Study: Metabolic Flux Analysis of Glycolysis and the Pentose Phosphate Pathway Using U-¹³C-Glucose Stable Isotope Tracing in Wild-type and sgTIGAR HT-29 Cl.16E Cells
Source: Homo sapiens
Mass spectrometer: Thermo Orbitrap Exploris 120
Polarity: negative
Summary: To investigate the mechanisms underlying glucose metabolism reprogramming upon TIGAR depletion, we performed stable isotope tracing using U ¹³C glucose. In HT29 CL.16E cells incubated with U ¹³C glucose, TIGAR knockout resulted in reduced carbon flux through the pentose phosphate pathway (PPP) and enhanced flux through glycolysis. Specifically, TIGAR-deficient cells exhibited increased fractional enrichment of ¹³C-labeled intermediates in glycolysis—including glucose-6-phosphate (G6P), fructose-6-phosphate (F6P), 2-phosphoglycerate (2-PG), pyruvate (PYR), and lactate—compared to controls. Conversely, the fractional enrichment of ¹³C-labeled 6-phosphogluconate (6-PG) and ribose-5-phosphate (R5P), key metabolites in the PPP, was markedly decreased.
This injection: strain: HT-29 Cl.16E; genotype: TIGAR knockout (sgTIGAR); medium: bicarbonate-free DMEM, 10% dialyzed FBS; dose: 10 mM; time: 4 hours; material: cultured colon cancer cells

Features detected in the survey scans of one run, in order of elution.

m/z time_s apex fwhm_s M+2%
211.1704 26 3.2e5 3 -
410.2346 26 3.0e5 3 -
281.1735 26 2.5e5 2 -
326.2701 26 2.2e5 3 -
801.5970 26 2.0e5 3 -
121.0295 26 1.5e6 2 -
778.5591 26 2.6e5 5 -
325.1575 26 2.2e5 2 -
712.4922 26 2.1e5 4 -
94.0047 26 4.2e5 1 -
716.5240 26 4.0e5 4 -
362.2911 26 3.2e5 3 -
285.1344 26 2.0e5 3 -
235.1703 26 1.8e5 2 -
197.1547 27 8.9e5 4 -
311.2228 27 4.6e5 4 -
537.3644 27 2.9e5 4 -
233.0833 27 2.7e5 1 -
745.5163 27 2.5e5 4 -
697.1920 27 2.3e5 1 -
225.0720 27 1.9e5 1 -
271.2279 27 1.7e6 4 -
734.4604 27 7.9e5 5 -
224.1656 27 3.4e5 2 -
186.1581 27 2.6e5 2 -
477.3434 27 1.9e5 3 -
167.0615 27 1.8e5 1 -
708.4459 27 8.2e5 5 19
299.1417 27 2.8e5 2 -
351.1341 27 2.5e5 2 -
230.9969 28 1.0e6 1 -
249.1496 28 5.9e5 2 -
87.8406 28 3.8e5 2 -
84.9907 28 3.1e5 1 -
354.1087 28 2.8e5 2 -
265.1574 28 1.8e5 2 -
277.1445 28 8.5e5 2 -
706.4301 28 4.9e5 5 -
680.4144 28 3.8e5 4 -
313.2385 28 3.5e5 4 -
